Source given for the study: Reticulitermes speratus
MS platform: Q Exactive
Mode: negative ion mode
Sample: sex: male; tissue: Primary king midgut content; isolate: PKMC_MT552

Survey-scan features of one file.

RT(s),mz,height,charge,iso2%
203,237.0002,2.7e4,-,-
203,476.8300,2.4e4,-,-
203,517.8316,1.5e4,-,-
204,457.1195,3.3e4,-,-
204,493.8210,2.3e4,-,-
204,354.0613,1.9e4,-,-
204,389.8923,1.7e4,-,-
204,348.9547,1.5e4,-,-
204,486.8321,1.5e4,-,-
206,254.9395,1.9e4,-,-
206,348.8908,1.8e4,-,-
206,379.8393,1.6e4,-,-
206,279.9054,1.5e4,-,-
208,560.8083,3.4e4,-,-
208,262.8582,3.2e4,-,-
208,522.7755,3.2e4,-,-
208,502.7606,3.2e4,-,-
208,550.7979,3.0e4,-,-
208,601.7166,2.7e4,-,-
208,412.8820,2.6e4,-,-
208,396.8722,2.3e4,-,-
208,225.9597,2.1e4,-,-
208,660.7091,2.0e4,-,-
208,428.8283,2.0e4,-,-
208,316.8744,1.8e4,-,-
208,245.9705,1.7e4,-,-
208,344.8943,1.7e4,-,-
208,360.8811,1.6e4,-,-
208,318.7981,1.5e4,-,-
210,464.8224,3.9e4,-,-
210,452.7891,3.6e4,-,-
210,268.9725,3.6e4,-,-
210,300.9620,2.8e4,-,-
210,525.7698,2.6e4,-,-
210,539.8225,2.6e4,-,-
210,350.8676,2.3e4,-,-
210,342.8355,2.2e4,-,-
210,542.8207,2.2e4,-,-
210,517.7791,2.0e4,-,-
210,277.1445,2.0e4,-,-
210,248.8870,1.8e4,-,-
210,299.8249,1.8e4,-,-
212,520.7760,4.0e4,-,-
212,478.7767,3.7e4,-,-
212,318.8940,3.6e4,-,-
212,490.8076,3.1e4,-,-
212,485.8397,2.7e4,-,-
212,263.8662,2.0e4,-,-
212,302.9425,2.0e4,-,-
212,341.8362,1.6e4,-,-
212,347.8926,1.5e4,-,-
215,324.8351,2.0e4,-,-
215,496.8166,1.9e4,-,-
215,327.8871,1.9e4,-,-
215,317.8800,1.9e4,-,-
215,380.8999,1.7e4,-,-
217,479.1666,2.7e4,-,-
217,344.9787,2.5e4,-,-
217,359.9736,1.9e4,-,-
217,290.0098,1.6e4,-,-
217,342.1175,1.5e4,-,-
219,296.9976,2.6e4,-,-
219,262.9118,2.1e4,-,-
219,586.8162,1.7e4,-,-
221,325.9060,2.3e4,-,-
221,369.8603,1.9e4,-,-
221,242.1761,1.7e4,-,-
222,418.8454,1.9e4,-,-
222,480.8682,1.9e4,-,-
224,339.8578,2.5e4,-,-
224,321.8720,2.4e4,-,-
224,262.0150,2.1e4,-,-
224,312.8539,2.1e4,-,-
224,451.7909,2.1e4,-,-
224,468.8334,1.8e4,-,-
224,237.9076,1.7e4,-,-
224,333.8943,1.4e4,-,-
226,589.7611,4.3e4,-,-
226,257.9594,4.2e4,-,-
226,550.7772,4.1e4,-,-
226,408.8425,3.4e4,-,-
226,485.7897,3.0e4,-,-
226,532.8091,2.9e4,-,-
226,344.8521,2.9e4,-,-
226,556.7933,2.9e4,-,-
226,308.8562,2.3e4,-,-
226,244.9720,2.1e4,-,-
226,582.7453,2.0e4,-,-
226,385.8449,1.9e4,-,-
226,273.8816,1.9e4,-,-
226,425.8353,1.8e4,-,-
226,277.0123,1.5e4,-,-
226,291.0286,1.5e4,-,-
226,341.0318,1.4e4,-,-
229,463.8159,2.9e4,-,-
229,260.9321,2.2e4,-,-
229,257.9132,1.8e4,-,-
229,611.7173,1.7e4,-,-
229,255.9560,1.6e4,-,-
231,465.8194,4.3e4,-,-
231,470.8126,2.7e4,-,-
231,337.9164,2.0e4,-,-
231,604.7914,1.8e4,-,-
233,403.8489,4.1e4,-,-
233,396.8907,3.7e4,-,-
233,398.8376,3.4e4,-,-
233,459.8361,2.9e4,-,-
233,230.9859,2.0e4,-,-
233,334.9496,1.7e4,-,-
233,345.8926,1.6e4,-,-
235,260.9164,4.1e4,-,-
235,410.8238,1.6e4,-,-
237,290.0100,1.9e4,-,-
237,480.9895,1.7e4,-,-
239,328.9037,4.4e4,-,-
239,220.9858,3.3e4,-,-
239,521.8447,3.1e4,-,-
239,449.8444,2.8e4,-,-
239,459.8043,2.7e4,-,-
239,475.8487,2.1e4,-,-
239,526.7737,1.8e4,-,-
239,296.9476,1.7e4,-,-
239,276.9953,1.5e4,-,-
241,386.8821,3.1e4,-,-
241,276.9071,2.9e4,-,-
241,298.9141,2.4e4,-,-
241,458.8616,2.3e4,-,-
241,400.8337,2.3e4,-,-
241,669.7043,1.7e4,-,-
243,620.7636,4.5e4,-,-
243,602.7917,4.3e4,-,-
243,480.7937,4.1e4,-,-
243,524.7737,3.8e4,-,-
243,423.8357,3.6e4,-,-
243,486.8332,3.3e4,-,-
243,262.8584,2.9e4,-,-
243,262.9118,2.5e4,-,-
243,318.9067,2.4e4,-,-
243,342.8246,2.4e4,-,-
243,467.8350,2.0e4,-,-
243,539.7470,1.9e4,-,-
243,394.8408,1.9e4,-,-
243,392.8936,1.5e4,-,-
245,234.9125,4.4e4,-,-
245,385.8337,4.1e4,-,-
245,583.7442,3.6e4,-,-
245,519.7778,3.5e4,-,-
245,342.8541,3.5e4,-,-
245,502.7607,3.5e4,-,-
245,660.7102,3.1e4,-,-
245,599.7164,3.0e4,-,-
245,422.8375,2.8e4,-,-
245,552.7759,2.5e4,-,-
245,324.8350,2.2e4,-,-
245,458.7868,2.1e4,-,-
245,488.7844,1.9e4,-,-
247,405.8492,3.3e4,-,-
247,457.7829,2.7e4,-,-
247,392.8692,2.4e4,-,-
249,469.8644,3.5e4,-,-
249,395.8407,2.3e4,-,-
249,575.7881,2.0e4,-,-
249,416.8783,2.0e4,-,-
251,256.9369,2.7e4,-,-
251,373.8477,2.7e4,-,-
251,359.9739,2.0e4,-,-
251,377.9091,1.7e4,-,-
251,317.8479,1.7e4,-,-
251,257.9131,1.6e4,-,-
251,277.1446,1.6e4,-,-
253,321.9050,2.4e4,-,-
256,236.9294,3.3e4,-,-
256,354.0613,2.0e4,-,-
256,384.8608,1.6e4,-,-
256,457.1193,1.6e4,-,-
257,396.9095,2.7e4,-,-
257,295.9155,2.7e4,-,-
257,447.8645,2.6e4,-,-
257,488.8779,2.2e4,-,-
257,482.8651,2.1e4,-,-
257,462.8788,2.1e4,-,-
257,333.8827,2.0e4,-,-
257,315.0496,1.9e4,-,-
260,431.8792,2.6e4,-,-
260,323.9103,2.5e4,-,-
260,532.8095,2.2e4,-,-
260,601.7176,1.9e4,-,-
260,380.8998,1.9e4,-,-
260,359.8983,1.7e4,-,-
260,252.9162,1.5e4,-,-
261,428.8097,3.2e4,-,-
261,362.8646,3.0e4,-,-
261,249.9836,2.9e4,-,-
261,441.8352,2.8e4,-,-
261,440.8272,2.8e4,-,-
261,378.8448,2.7e4,-,-
261,253.9187,2.6e4,-,-
261,525.8056,2.2e4,-,-
261,279.9060,2.0e4,-,-
261,248.8870,2.0e4,-,-
